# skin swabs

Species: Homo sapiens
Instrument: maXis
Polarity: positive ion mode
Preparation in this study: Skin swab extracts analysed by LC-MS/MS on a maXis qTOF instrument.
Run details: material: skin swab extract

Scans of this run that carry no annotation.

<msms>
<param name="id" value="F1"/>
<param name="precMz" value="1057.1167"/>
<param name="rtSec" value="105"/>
<mass>91.054 119.089 121.056 136.112 137.116 192.939 423.217 456.002 565.949 804.059 886.671 911.108 922.014 923.031 1053.306</mass>
<intensity>8 17 4 100 9 4 5 4 5 4 4 6 17 4 4</intensity>
</msms>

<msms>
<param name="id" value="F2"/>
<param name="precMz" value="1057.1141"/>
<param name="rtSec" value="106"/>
<mass>91.056 92.056 119.087 136.113 137.116 419.231 437.162 626.782 689.841 704.760 728.008 735.288 922.004 923.015 942.885 988.186</mass>
<intensity>12 4 17 100 26 3 4 4 4 4 3 3 16 5 3 3</intensity>
</msms>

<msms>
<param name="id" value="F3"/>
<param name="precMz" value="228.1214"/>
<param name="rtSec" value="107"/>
<mass>86.092 116.071 131.952 158.089 165.050 182.086 191.088 228.119</mass>
<intensity>21 100 17 4 15 26 15 56</intensity>
</msms>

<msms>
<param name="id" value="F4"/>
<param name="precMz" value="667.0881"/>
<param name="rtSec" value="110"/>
<mass>120.077 203.969 223.106 263.137 269.916 285.950 286.152 294.938 308.919 309.093 324.156 368.044 374.172 386.153 392.093 433.000 447.202 476.003 506.912 540.028 557.999 570.289 574.277 617.760 622.025 623.041 652.297 665.026</mass>
<intensity>15 8 13 10 13 9 9 7 11 10 9 10 8 11 15 8 9 9 18 18 11 9 14 11 100 10 9 12</intensity>
</msms>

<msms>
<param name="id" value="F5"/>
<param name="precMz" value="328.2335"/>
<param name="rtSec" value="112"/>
<mass>133.087 166.056 192.960 211.149 213.125 217.126 234.131 237.093 265.124 268.150 283.177 283.733 283.901 284.183 286.126 286.273 294.182 311.135 326.240 328.235</mass>
<intensity>13 19 12 10 5 21 9 15 16 13 66 5 7 17 15 11 7 23 15 100</intensity>
</msms>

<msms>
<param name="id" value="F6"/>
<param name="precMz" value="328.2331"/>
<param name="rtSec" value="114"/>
<mass>103.043 133.090 149.067 175.094 177.113 201.084 212.150 214.120 215.100 215.134 223.054 251.092 263.160 267.273 268.268 281.172 283.173 284.044 284.178 328.234</mass>
<intensity>15 10 10 10 21 11 12 6 8 10 5 11 10 14 14 13 96 5 9 100</intensity>
</msms>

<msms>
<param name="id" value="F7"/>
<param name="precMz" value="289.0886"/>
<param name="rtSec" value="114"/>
<mass>86.095 150.129 162.986 171.065 187.110 228.117 230.175 235.080 289.090</mass>
<intensity>27 25 12 20 12 25 11 15 100</intensity>
</msms>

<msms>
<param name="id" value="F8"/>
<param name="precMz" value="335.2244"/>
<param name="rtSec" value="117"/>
<mass>119.090 140.081 150.128 166.085 175.120 188.132 213.112 219.126 246.952 270.188 297.132 317.127 333.112 333.192</mass>
<intensity>15 10 100 7 4 6 4 9 6 6 10 5 9 7</intensity>
</msms>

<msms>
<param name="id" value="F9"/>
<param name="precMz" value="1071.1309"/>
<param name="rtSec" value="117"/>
<mass>119.087 150.127 151.129 247.172 311.166 833.612 834.311</mass>
<intensity>13 100 10 4 3 5 4</intensity>
</msms>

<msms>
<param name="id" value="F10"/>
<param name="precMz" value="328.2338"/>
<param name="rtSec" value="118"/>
<mass>84.048 116.073 133.080 150.131 177.117 182.083 187.148 207.941 213.149 239.156 273.147 283.175 284.030 284.195 309.148 309.188 312.184 326.153 326.213 328.238</mass>
<intensity>7 5 7 7 5 4 4 3 5 6 5 100 4 9 3 3 6 5 10 83</intensity>
</msms>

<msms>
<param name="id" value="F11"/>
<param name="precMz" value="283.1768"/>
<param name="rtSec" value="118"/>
<mass>81.073 84.082 125.060 133.086 151.096 152.063 157.082 175.096 176.933 177.111 188.106 221.131 239.144 266.178 267.132</mass>
<intensity>35 32 25 100 18 23 30 34 25 29 29 32 29 24 23</intensity>
</msms>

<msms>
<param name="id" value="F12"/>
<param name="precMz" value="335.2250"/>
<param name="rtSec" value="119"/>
<mass>91.054 119.086 150.127 151.133 172.086</mass>
<intensity>12 11 100 25 4</intensity>
</msms>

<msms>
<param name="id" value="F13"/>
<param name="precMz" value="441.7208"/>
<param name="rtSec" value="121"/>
<mass>86.093 115.080 127.047 130.051 130.082 165.083 173.110 181.121 186.151 189.101 213.120 228.116 243.122 265.143 285.130 292.176 293.690 314.213 340.138 349.201 369.225 378.915 414.200 423.707 425.206 433.231 439.169 441.717</mass>
<intensity>21 19 16 29 25 29 23 19 15 21 41 19 15 16 19 17 20 17 17 23 15 23 23 29 20 31 19 100</intensity>
</msms>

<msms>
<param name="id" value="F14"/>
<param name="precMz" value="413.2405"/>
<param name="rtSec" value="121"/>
<mass>95.058 136.038 150.130 151.135 153.094 162.037 174.044 182.080 183.089 225.012 225.117 227.069 250.081 266.100 287.179 298.162 304.117 308.116 343.899 345.178 357.932 360.991 380.140 394.039 394.242 398.207 401.219 403.168</mass>
<intensity>18 13 100 30 11 18 17 16 28 13 9 12 15 6 21 14 12 9 13 18 13 4 8 11 12 11 13 12</intensity>
</msms>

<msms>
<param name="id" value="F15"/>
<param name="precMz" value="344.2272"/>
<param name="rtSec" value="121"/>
<mass>186.083 191.084 225.029 229.113 237.166 244.098 244.203 263.154 279.149 279.177 297.152 303.667 304.024 306.161 318.146 327.088 327.177 340.242 342.210 344.223</mass>
<intensity>14 4 23 23 24 17 5 67 15 27 15 25 18 34 13 21 4 29 31 100</intensity>
</msms>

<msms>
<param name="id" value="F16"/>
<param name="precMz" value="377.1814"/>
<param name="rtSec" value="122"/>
<mass>101.069 106.051 120.080 130.053 150.134 173.089 193.080 197.131 210.047 227.116 262.091 266.102 268.135 277.136 278.141 284.179 286.150 287.166 304.172 305.117 310.688 324.659 325.159 332.099 345.169 359.165 359.669 369.158</mass>
<intensity>25 72 46 34 45 33 89 27 26 43 29 31 27 39 25 37 100 51 26 26 32 71 36 44 35 47 32 34</intensity>
</msms>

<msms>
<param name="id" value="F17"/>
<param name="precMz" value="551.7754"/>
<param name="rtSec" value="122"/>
<mass>115.960 153.068 161.094 161.113 181.059 197.104 219.167 240.123 260.935 284.121 294.020 305.181 341.944 358.073 371.053 389.223 416.680 461.231 477.745 481.943 503.872 512.299 533.244 542.774 548.810 549.302 549.505 551.777</mass>
<intensity>13 14 13 16 12 12 19 11 18 17 17 19 12 13 17 16 17 22 11 14 21 18 11 15 18 14 20 100</intensity>
</msms>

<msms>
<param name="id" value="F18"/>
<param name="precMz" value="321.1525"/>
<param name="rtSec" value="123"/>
<mass>101.068 150.126 151.092 159.093 167.031 170.059 188.072 193.064 240.084 244.121 257.200 267.076 268.084 271.199 275.141 280.065 281.044 300.961 303.141 319.138 321.150</mass>
<intensity>17 14 10 18 13 11 39 12 4 13 14 5 15 12 11 5 22 9 29 54 100</intensity>
</msms>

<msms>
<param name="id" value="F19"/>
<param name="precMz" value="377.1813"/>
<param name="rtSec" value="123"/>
<mass>106.050 120.082 127.088 129.102 150.126 186.113 193.082 197.132 215.095 244.110 244.139 246.075 257.173 286.148 294.139 303.190 304.190 315.161 325.675 331.137 332.117 346.224 350.145 356.709 359.169 368.684 372.187 375.172</mass>
<intensity>66 100 33 50 55 33 41 39 32 51 34 38 54 61 35 34 54 61 46 34 40 35 31 46 72 39 40 43</intensity>
</msms>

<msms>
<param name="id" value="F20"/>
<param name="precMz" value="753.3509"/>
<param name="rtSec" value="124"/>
<mass>121.076 226.121 227.925 238.078 251.102 269.119 273.123 325.031 370.186 372.130 379.173 388.160 400.959 443.218 468.209 476.218 487.087 534.268 579.932 583.107 656.074 666.327 673.906 712.958 734.036 743.648 750.369 753.349</mass>
<intensity>8 10 6 6 7 9 7 9 7 7 8 8 6 8 7 7 6 7 6 7 6 9 8 6 6 7 7 100</intensity>
</msms>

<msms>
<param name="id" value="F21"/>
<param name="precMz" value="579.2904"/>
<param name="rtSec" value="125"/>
<mass>110.071 130.066 150.115 166.083 168.093 250.118 258.155 277.131 285.149 285.171 286.149 289.102 329.053 352.169 386.218 392.135 433.214 434.233 438.749 469.225 479.135 516.937 532.273 552.295 563.567 574.240 577.108 579.291</mass>
<intensity>6 7 8 6 6 7 5 11 6 8 8 5 5 8 5 4 10 6 5 5 7 13 5 7 8 7 4 100</intensity>
</msms>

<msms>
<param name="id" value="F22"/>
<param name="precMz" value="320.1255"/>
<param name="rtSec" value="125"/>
<mass>129.099 130.095 139.111 144.068 160.067 169.070 170.000 175.094 176.090 188.083 189.075 191.040 200.130 205.091 207.080 219.132 230.132 231.110 241.138 274.114 285.141 302.113 303.144 308.040 309.117 314.162 318.129 318.190</mass>
<intensity>87 70 71 84 50 45 45 60 67 17 85 85 63 45 94 57 46 54 44 100 71 29 91 40 47 24 74 52</intensity>
</msms>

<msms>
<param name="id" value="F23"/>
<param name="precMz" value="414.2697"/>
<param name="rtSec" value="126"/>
<mass>95.089 130.050 134.091 157.138 173.129 176.102 176.128 193.086 222.147 223.053 226.103 228.125 229.160 233.115 264.173 281.097 305.162 310.167 316.123 344.043 344.103 354.217 362.201 365.018 398.150 398.199 412.723 414.269</mass>
<intensity>6 8 8 13 8 7 18 13 10 7 11 19 5 8 8 5 7 9 7 5 8 9 6 5 6 8 5 100</intensity>
</msms>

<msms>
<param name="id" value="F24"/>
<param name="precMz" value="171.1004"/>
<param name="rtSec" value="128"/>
<mass>153.089 171.099</mass>
<intensity>12 100</intensity>
</msms>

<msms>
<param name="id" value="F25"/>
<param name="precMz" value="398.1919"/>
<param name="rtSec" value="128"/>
<mass>91.057 116.070 137.076 148.071 154.110 156.083 195.103 197.126 204.122 208.133 213.131 219.126 235.116 238.115 263.176 271.024 283.178 289.130 308.196 352.183 353.184 354.194 363.149 365.124 395.452 396.171 396.213 398.191</mass>
<intensity>5 5 4 5 5 5 4 3 3 4 5 3 4 3 7 4 4 4 10 15 5 8 4 4 5 4 4 100</intensity>
</msms>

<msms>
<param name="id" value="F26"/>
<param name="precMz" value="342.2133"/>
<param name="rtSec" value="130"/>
<mass>103.038 104.890 133.086 147.065 147.128 172.125 175.097 185.093 190.093 191.089 193.052 197.104 204.983 208.103 208.126 209.109 219.102 254.129 279.139 284.156 294.218 297.041 297.153 298.162 299.161 322.116 323.200 342.215</mass>
<intensity>42 14 19 15 12 13 12 16 13 15 10 14 14 12 16 12 11 11 11 11 11 10 52 15 14 20 14 100</intensity>
</msms>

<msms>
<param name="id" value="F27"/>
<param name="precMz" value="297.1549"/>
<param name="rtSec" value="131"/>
<mass>93.068 103.039 119.057 131.072 132.103 133.085 136.076 136.098 137.081 147.064 170.062 175.097 177.110 223.023 232.024 235.146 239.239 249.156 253.158 258.250 269.116 274.054 277.142 278.136 279.144 283.179 295.165 297.152</mass>
<intensity>12 23 10 14 12 14 100 13 18 11 10 23 11 10 10 13 12 10 15 18 11 10 11 11 19 18 30 32</intensity>
</msms>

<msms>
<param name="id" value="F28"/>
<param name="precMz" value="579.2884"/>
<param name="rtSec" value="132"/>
<mass>80.946 129.064 148.085 167.108 183.118 230.130 231.115 235.141 258.149 266.162 286.149 309.124 340.153 359.173 369.193 392.091 433.214 434.223 450.168 458.324 481.266 482.225 535.775 552.033 555.455 569.299 577.768 579.290</mass>
<intensity>11 12 13 20 11 15 13 13 12 12 27 17 14 14 11 16 13 14 15 14 15 19 27 17 18 18 12 100</intensity>
</msms>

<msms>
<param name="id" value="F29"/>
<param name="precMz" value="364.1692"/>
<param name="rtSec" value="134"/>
<mass>120.081 139.050 153.091 155.089 157.136 182.075 187.106 213.091 221.130 223.097 231.103 233.167 234.132 267.168 299.139 305.162 325.229 327.177 329.143 346.182 347.169 353.982 362.175 362.219 364.167</mass>
<intensity>9 19 27 19 33 13 5 34 17 19 26 12 18 18 21 59 4 20 17 19 36 7 30 18 100</intensity>
</msms>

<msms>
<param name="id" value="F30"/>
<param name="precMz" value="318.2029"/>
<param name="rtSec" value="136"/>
<mass>131.054 132.108 153.097 155.079 159.113 163.112 173.129 183.141 187.108 188.124 188.151 197.089 204.133 205.080 207.136 231.170 232.172 240.149 273.223 275.141 299.157 300.162 316.217 318.201</mass>
<intensity>4 15 12 10 100 14 18 11 79 38 10 10 8 12 8 9 11 5 4 10 23 10 8 32</intensity>
</msms>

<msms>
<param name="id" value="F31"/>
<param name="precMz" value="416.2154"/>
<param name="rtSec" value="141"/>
<mass>87.013 103.040 160.093 166.063 175.122 204.119 207.121 219.144 220.909 222.125 225.130 279.154 282.189 292.175 323.169 353.175 369.228 370.208 380.255 388.156 397.179 398.243 399.185 399.242 401.228 414.181 414.272 416.212</mass>
<intensity>9 25 19 10 9 15 26 8 9 13 9 10 12 24 19 19 8 13 8 8 9 56 100 11 16 9 12 46</intensity>
</msms>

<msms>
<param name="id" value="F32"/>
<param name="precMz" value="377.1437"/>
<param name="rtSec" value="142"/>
<mass>125.070 130.054 155.070 188.127 206.071 213.821 218.096 220.964 241.109 252.127 263.144 270.142 312.166 319.136 320.146 322.168 332.139 355.659 361.188 369.791 375.151 375.193 377.141</mass>
<intensity>3 2 2 2 1 1 2 2 1 1 1 2 1 20 2 1 2 3 2 1 2 1 100</intensity>
</msms>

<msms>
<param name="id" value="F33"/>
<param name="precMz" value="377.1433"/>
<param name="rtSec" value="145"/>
<mass>76.038 109.063 123.117 127.083 132.102 166.088 173.133 187.067 189.094 216.133 235.104 236.170 240.127 255.103 272.145 280.133 286.163 295.322 296.056 303.100 314.222 319.150 335.194 350.154 361.297 363.703 375.264 377.142</mass>
<intensity>17 18 18 12 19 21 24 17 5 14 12 17 14 10 12 11 11 6 7 11 13 17 19 19 12 5 12 100</intensity>
</msms>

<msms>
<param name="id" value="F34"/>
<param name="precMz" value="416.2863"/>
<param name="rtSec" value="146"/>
<mass>86.096 119.073 133.085 169.082 177.111 178.116 204.126 251.192 279.156 328.213 353.181 353.219 369.228 371.229 372.231 373.234 381.194 398.234 399.184 399.242 401.230 414.244 416.286</mass>
<intensity>2 2 9 2 8 2 2 2 2 2 4 2 3 54 9 2 2 8 5 2 2 3 100</intensity>
</msms>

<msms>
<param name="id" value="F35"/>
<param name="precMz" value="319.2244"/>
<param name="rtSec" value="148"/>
<mass>86.092 107.084 120.080 129.099 132.108 135.084 146.123 159.086 165.096 171.147 173.128 176.126 182.124 188.128 189.125 190.160 206.141 214.130 215.096 241.035 242.084 249.160 261.166 284.110 303.142 303.291 317.119 319.223</mass>
<intensity>9 14 14 13 9 14 13 8 12 24 13 14 8 100 13 15 34 10 12 8 8 9 11 17 10 10 15 77</intensity>
</msms>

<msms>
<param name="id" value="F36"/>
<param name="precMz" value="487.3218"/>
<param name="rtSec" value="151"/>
<mass>116.075 120.082 143.114 150.914 160.098 161.112 204.125 225.146 248.148 249.149 292.175 336.197 343.131 379.714 380.238 386.180 413.213 414.262 424.254 425.263 442.263 443.265 444.267 471.243 472.273 483.750 485.759 487.318</mass>
<intensity>8 6 5 5 16 6 27 5 28 7 24 13 4 5 5 5 5 8 22 8 100 26 7 6 15 5 6 8</intensity>
</msms>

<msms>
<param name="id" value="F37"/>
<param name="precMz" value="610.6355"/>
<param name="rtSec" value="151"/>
<mass>86.096 86.111 133.060 214.082 246.149 301.113 343.191 382.233 393.160 419.206 446.207 462.239 465.699 491.231 522.918 528.916 529.264 529.920 557.286 562.069 566.619 566.949 567.281 567.320 578.987 599.256 604.937 610.638</mass>
<intensity>51 22 81 19 100 17 17 16 16 26 16 21 20 22 17 48 31 21 17 18 79 30 19 24 20 19 18 51</intensity>
</msms>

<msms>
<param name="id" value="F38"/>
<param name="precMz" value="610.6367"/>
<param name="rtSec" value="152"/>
<mass>86.097 133.062 185.095 212.035 212.100 217.118 229.154 246.142 383.830 413.200 423.196 460.277 464.358 465.224 470.280 521.536 528.909 529.252 529.669 532.364 549.742 559.997 566.948 567.286 580.283 604.271 606.294 606.910</mass>
<intensity>31 100 25 27 29 24 25 64 26 24 24 26 24 29 25 29 24 78 24 29 33 24 26 38 28 26 23 25</intensity>
</msms>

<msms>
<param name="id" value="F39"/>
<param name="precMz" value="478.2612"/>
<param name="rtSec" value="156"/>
<mass>86.087 133.087 137.115 148.074 159.081 166.085 186.050 204.131 213.118 217.126 250.122 258.048 266.102 278.126 282.201 296.146 311.136 370.665 377.735 395.170 415.193 429.232 431.244 439.773 462.229 476.219 476.292 478.264</mass>
<intensity>5 13 6 7 8 11 4 8 5 7 4 7 6 5 5 5 5 4 5 4 6 5 4 9 5 7 13 100</intensity>
</msms>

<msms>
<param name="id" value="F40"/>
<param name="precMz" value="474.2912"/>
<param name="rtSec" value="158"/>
<mass>133.086 176.100 187.109 191.068 218.141 229.095 233.147 239.153 245.148 254.165 267.159 271.116 272.117 306.183 315.071 323.172 351.100 428.053 429.238 451.261 456.198 456.277 457.284 468.264 472.044 472.269 472.292 474.294</mass>
<intensity>17 6 6 6 7 7 6 8 6 7 15 41 10 7 6 6 6 8 28 7 6 8 6 7 9 7 8 100</intensity>
</msms>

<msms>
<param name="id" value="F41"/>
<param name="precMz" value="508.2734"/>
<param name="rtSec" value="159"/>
<mass>86.097 129.100 133.083 148.063 153.092 169.084 173.082 214.119 221.141 257.107 271.106 272.145 303.054 304.060 324.161 397.190 412.178 416.190 420.217 428.239 460.277 461.290 498.705 505.344 506.230 506.268 506.341 508.275</mass>
<intensity>20 14 16 14 13 12 11 14 12 19 13 13 16 12 17 11 20 10 11 10 22 11 14 100 13 24 21 50</intensity>
</msms>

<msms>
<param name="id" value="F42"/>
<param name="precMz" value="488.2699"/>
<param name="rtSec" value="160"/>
<mass>89.060 103.036 131.071 133.087 147.067 159.104 173.079 207.123 235.123 250.106 250.170 263.108 263.156 271.119 296.162 316.187 422.214 427.267 456.206 463.728 467.204 468.178 469.277 472.276 473.259 474.251 486.292 488.268</mass>
<intensity>10 17 7 7 11 8 7 14 8 6 7 10 6 6 7 7 7 7 6 7 7 6 7 7 28 8 8 100</intensity>
</msms>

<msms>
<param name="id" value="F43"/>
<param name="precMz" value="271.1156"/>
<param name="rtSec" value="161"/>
<mass>100.076 134.985 157.087 163.147 164.998 174.111 211.000 212.006 215.023 224.120 229.014 231.094 234.015 236.125 237.111 247.035 265.046 271.116</mass>
<intensity>19 17 15 21 16 13 21 17 20 13 14 19 12 3 8 40 15 100</intensity>
</msms>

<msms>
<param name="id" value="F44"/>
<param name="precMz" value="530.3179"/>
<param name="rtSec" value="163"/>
<mass>103.038 116.075 120.080 147.068 177.111 196.966 204.127 209.088 220.157 248.151 281.083 292.175 293.169 305.161 308.208 336.201 378.226 380.225 424.250 467.248 473.202 477.243 486.284 502.319 512.314 514.289 514.433 530.321</mass>
<intensity>8 6 6 11 5 5 19 5 8 20 6 23 6 6 8 37 5 21 6 5 7 7 5 6 6 8 7 100</intensity>
</msms>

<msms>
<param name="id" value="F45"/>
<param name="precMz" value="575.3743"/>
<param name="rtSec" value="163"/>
<mass>110.072 120.075 169.102 175.070 204.127 204.167 248.151 264.181 278.161 292.175 293.180 333.095 336.203 337.205 347.218 348.182 380.229 410.228 466.683 502.323 528.909 529.256 529.936 530.321 531.323 557.276 560.324 567.292</mass>
<intensity>6 7 6 7 7 7 23 8 16 23 7 6 25 6 6 6 14 6 8 9 9 9 10 100 25 8 23 10</intensity>
</msms>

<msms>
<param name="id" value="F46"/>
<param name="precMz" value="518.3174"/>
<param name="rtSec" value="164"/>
<mass>97.066 103.043 175.093 177.112 211.147 219.133 241.066 251.137 262.166 263.180 265.143 295.196 298.155 306.194 341.215 397.337 413.171 454.214 458.142 458.276 468.274 473.270 474.264 499.270 500.316 501.270 516.293 518.317</mass>
<intensity>5 4 4 5 4 5 5 4 11 5 4 5 4 4 5 4 6 4 4 4 4 14 15 4 9 4 8 100</intensity>
</msms>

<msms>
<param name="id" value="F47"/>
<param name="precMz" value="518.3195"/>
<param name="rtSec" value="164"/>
<mass>86.096 103.037 131.071 155.068 185.071 185.116 195.113 206.096 239.173 259.166 273.176 279.145 290.163 297.184 343.231 345.656 367.193 394.243 399.961 441.238 473.266 474.262 499.210 500.295 502.301 504.311 516.301 518.317</mass>
<intensity>9 13 6 7 7 8 7 7 9 8 8 9 6 7 9 8 8 11 8 7 16 14 7 12 9 8 7 100</intensity>
</msms>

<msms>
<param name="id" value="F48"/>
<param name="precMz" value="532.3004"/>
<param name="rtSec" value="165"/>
<mass>97.062 102.050 103.040 114.054 163.096 167.105 211.153 269.074 276.150 284.190 286.196 308.208 317.039 319.179 323.189 346.991 380.140 395.199 473.201 483.730 486.286 487.262 500.282 512.254 516.288 516.308 530.313 532.297</mass>
<intensity>5 3 12 4 4 4 5 5 4 4 4 5 4 3 4 4 4 3 22 5 5 5 4 4 4 4 9 100</intensity>
</msms>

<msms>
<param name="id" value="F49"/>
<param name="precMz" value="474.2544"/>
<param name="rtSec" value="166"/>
<mass>103.038 133.090 145.062 147.105 152.127 169.153 181.140 205.107 241.125 267.159 308.157 323.261 331.184 338.699 363.251 364.096 387.199 393.200 411.220 416.102 418.246 429.265 456.151 457.234 459.280 471.174 472.273 474.249</mass>
<intensity>19 23 19 22 18 19 22 22 21 23 23 19 23 28 43 19 28 20 73 19 18 41 22 39 19 18 45 100</intensity>
</msms>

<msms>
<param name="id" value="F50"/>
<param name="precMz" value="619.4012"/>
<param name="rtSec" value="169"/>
<mass>105.070 136.079 144.062 151.096 209.094 223.105 232.076 248.155 278.157 282.077 288.929 292.176 309.929 316.180 322.199 333.952 336.203 337.210 339.202 341.220 394.210 454.276 523.261 524.274 546.340 574.346 575.354 604.340</mass>
<intensity>23 19 20 19 24 21 33 63 33 20 18 87 21 18 31 22 37 20 21 22 19 24 23 29 25 100 20 22</intensity>
</msms>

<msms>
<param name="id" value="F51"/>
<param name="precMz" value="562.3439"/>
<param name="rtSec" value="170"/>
<mass>109.029 131.081 133.089 221.138 235.122 246.146 261.050 265.155 269.143 286.112 306.197 308.159 367.232 373.175 422.221 440.737 442.668 457.116 512.146 517.278 527.127 544.332 545.362 555.040 559.536 559.647 560.327 562.345</mass>
<intensity>5 10 7 16 7 5 7 6 6 7 6 6 8 6 5 9 6 6 6 8 5 7 5 6 6 6 13 100</intensity>
</msms>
